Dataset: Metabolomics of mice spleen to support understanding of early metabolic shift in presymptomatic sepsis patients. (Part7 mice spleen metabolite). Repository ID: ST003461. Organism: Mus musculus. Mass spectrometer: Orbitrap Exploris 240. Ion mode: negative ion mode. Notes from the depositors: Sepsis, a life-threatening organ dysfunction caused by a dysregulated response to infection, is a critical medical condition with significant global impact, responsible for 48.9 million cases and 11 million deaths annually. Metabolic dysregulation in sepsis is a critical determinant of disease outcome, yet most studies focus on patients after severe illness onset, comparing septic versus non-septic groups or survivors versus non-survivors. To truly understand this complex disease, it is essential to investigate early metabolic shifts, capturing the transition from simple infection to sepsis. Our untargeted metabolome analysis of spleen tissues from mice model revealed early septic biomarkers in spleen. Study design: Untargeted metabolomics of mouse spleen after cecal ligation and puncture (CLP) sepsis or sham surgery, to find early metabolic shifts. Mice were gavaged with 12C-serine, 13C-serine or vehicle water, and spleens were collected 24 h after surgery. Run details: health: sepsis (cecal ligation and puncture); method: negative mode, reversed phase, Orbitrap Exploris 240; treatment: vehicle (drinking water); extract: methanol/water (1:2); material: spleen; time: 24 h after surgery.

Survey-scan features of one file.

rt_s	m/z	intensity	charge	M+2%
121	119.908	6.5e4	-	-
121	210.879	6.3e4	-	-
122	187.874	1.8e5	-	-
122	153.913	1.4e5	-	-
122	189.870	1.3e5	-	-
122	213.873	1.1e5	-	-
122	133.907	9.1e4	-	-
122	293.885	9.1e4	-	-
122	143.884	9.0e4	-	-
122	265.890	8.3e4	-	-
122	228.846	7.4e4	-	-
122	275.919	7.0e4	-	-
122	145.881	5.6e4	-	-
122	242.887	5.6e4	-	-
122	221.947	5.2e4	-	-
122	171.879	4.8e4	-	-
122	211.918	3.7e4	-	-
123	102.949	2.5e5	-	-
124	174.041	1.4e5	-	-
124	249.055	4.5e4	-	-
125	379.877	6.0e4	-	-
125	369.848	4.9e4	-	-
125	389.168	3.7e4	-	-
126	178.920	1.9e5	-	-
126	262.909	1.7e5	-	-
126	346.880	1.5e5	-	-
126	233.947	1.4e5	-	-
126	90.028	1.3e5	-	-
126	256.911	1.0e5	-	-
126	259.910	1.0e5	-	-
126	260.909	9.8e4	-	-
126	187.978	9.2e4	-	-
126	186.045	8.7e4	-	-
126	229.952	8.4e4	-	-
126	188.949	8.4e4	-	-
126	334.880	8.2e4	-	-
126	377.898	7.6e4	-	-
126	332.900	6.8e4	-	-
126	261.910	6.6e4	-	-
126	232.975	6.4e4	-	-
126	144.959	6.3e4	-	-
126	180.917	6.3e4	-	-
126	367.869	5.8e4	-	-
126	264.912	5.8e4	-	-
126	392.885	5.6e4	-	-
126	189.957	5.5e4	-	-
126	225.915	5.4e4	-	-
126	115.021	5.3e4	-	-
126	258.909	5.3e4	-	-
126	171.896	5.3e4	-	-
126	186.923	5.2e4	-	-
126	537.809	4.2e4	-	-
126	185.963	3.7e4	-	-
127	215.886	2.0e5	-	-
127	223.918	1.6e5	-	-
127	227.937	1.2e5	-	-
127	173.963	1.0e5	-	-
127	169.899	7.2e4	-	-
127	179.928	6.9e4	-	-
127	422.896	5.8e4	-	-
127	183.947	4.7e4	-	-
127	172.947	4.7e4	-	-
127	217.883	3.8e4	-	-
127	412.867	3.6e4	-	-
127	196.957	3.6e4	-	-
127	201.957	1.2e5	-	-
127	157.968	7.0e4	-	-
127	99.926	4.4e4	-	-
127	330.016	3.6e4	-	-
127	331.024	3.5e4	-	-
128	262.087	5.4e4	-	-
130	261.073	4.3e4	-	-
130	344.866	7.4e4	-	-
130	228.099	5.3e4	-	-
130	98.907	5.1e4	-	-
130	389.053	4.7e4	-	-
131	136.863	1.5e5	-	-
131	126.881	1.2e5	-	-
131	128.878	7.9e4	-	-
131	339.838	5.9e4	-	-
131	183.848	5.7e4	-	-
131	187.109	4.8e4	-	-
131	197.890	4.1e4	-	-
131	153.900	3.8e4	-	-
132	187.861	6.1e4	-	-
132	179.981	4.1e4	-	-
132	362.042	2.1e5	1	-
132	173.093	1.4e5	-	-
132	317.044	7.1e4	-	-
132	306.008	5.2e4	-	-
132	316.036	4.6e4	-	-
132	319.045	4.6e4	-	-
132	345.978	4.1e4	-	-
132	246.965	3.7e4	-	-
135	405.974	5.6e4	-	-
137	102.934	7.6e4	-	-
138	116.928	2.5e5	-	-
138	123.902	1.8e5	-	-
138	463.794	5.1e4	-	-
138	315.864	4.3e4	-	-
138	104.929	3.9e4	-	-
138	119.907	6.1e4	-	-
138	101.934	4.0e4	-	-
138	216.870	4.0e4	-	-
139	191.020	4.7e4	-	-
140	348.859	2.2e5	-	-
140	157.872	1.9e5	-	-
140	136.863	1.6e5	-	-
140	164.836	9.6e4	-	-
140	274.859	8.2e4	1	-
140	187.861	6.8e4	-	-
140	350.925	6.4e4	-	-
140	305.944	4.7e4	-	-
140	183.848	4.6e4	-	-
140	159.869	4.6e4	-	-
140	189.858	4.4e4	-	-
140	320.865	3.8e4	-	-
140	148.044	2.6e5	-	-
140	282.938	2.2e5	-	-
140	293.975	2.1e5	-	-
140	360.953	1.7e5	1	-
140	451.905	1.6e5	1	-
140	248.976	1.6e5	-	-
140	272.909	1.6e5	-	-
140	614.838	1.1e5	1	-
140	301.982	1.1e5	-	-
140	274.906	1.0e5	-	-
140	283.946	8.9e4	-	-
140	284.934	8.7e4	-	-
140	338.972	7.5e4	-	-
140	406.959	7.0e4	-	-
140	308.885	6.9e4	-	-
140	339.838	6.5e4	-	-
140	238.948	5.9e4	-	-
140	310.882	5.5e4	-	-
140	439.904	4.7e4	-	-
140	203.889	4.6e4	-	-
140	238.858	4.5e4	-	-
140	264.013	4.5e4	-	-
140	210.884	4.3e4	-	-
140	290.971	4.1e4	-	-
140	213.918	4.1e4	-	-
140	410.902	4.0e4	-	-
140	228.919	4.0e4	-	-
140	117.936	3.7e4	-	-
141	133.907	1.3e5	-	-
141	85.947	1.0e5	-	-
144	235.076	5.5e4	-	-
146	102.934	8.8e4	-	-
148	229.874	2.3e5	-	-
148	221.842	1.5e5	-	-
148	126.881	1.4e5	-	-
148	128.878	8.6e4	-	-
148	187.861	7.9e4	-	-
148	339.838	6.0e4	-	-
148	189.858	5.2e4	-	-
148	149.887	3.5e4	-	-
148	193.877	3.5e4	-	-
148	183.848	6.2e4	-	-
148	197.890	5.4e4	-	-
148	238.858	4.7e4	-	-
148	334.838	4.3e4	-	-
148	185.845	4.0e4	-	-
148	153.900	4.0e4	-	-
148	248.887	3.7e4	-	-
148	185.884	3.6e4	-	-
149	231.871	8.6e4	-	-
149	358.107	4.5e4	-	-
149	403.105	4.2e4	-	-
149	267.848	4.0e4	-	-
150	265.851	5.7e4	-	-
150	210.950	3.7e4	-	-
151	219.845	2.3e5	-	-
153	116.928	2.4e5	-	-
153	148.879	1.1e5	-	-
154	102.933	7.2e4	-	-
157	102.934	7.4e4	-	-
158	254.897	1.8e5	-	-
158	272.958	1.6e5	-	-
158	288.877	1.2e5	-	-
158	290.874	1.1e5	-	-
158	228.968	8.5e4	-	-
158	298.906	8.4e4	-	-
158	218.939	7.4e4	-	-
158	300.903	5.9e4	-	-
158	227.960	4.5e4	-	-
158	292.871	4.1e4	-	-
158	217.931	3.9e4	-	-
158	290.010	3.6e4	-	-
158	234.934	3.4e4	-	-
159	216.869	4.0e4	-	-
159	161.850	2.3e5	-	-
159	197.808	1.1e5	-	-
159	199.805	5.8e4	-	-
159	271.057	3.6e4	-	-
160	304.145	6.2e4	-	-
160	289.068	3.6e4	-	-
161	213.873	1.2e5	-	-
161	143.884	1.0e5	-	-
161	195.811	9.1e4	-	-
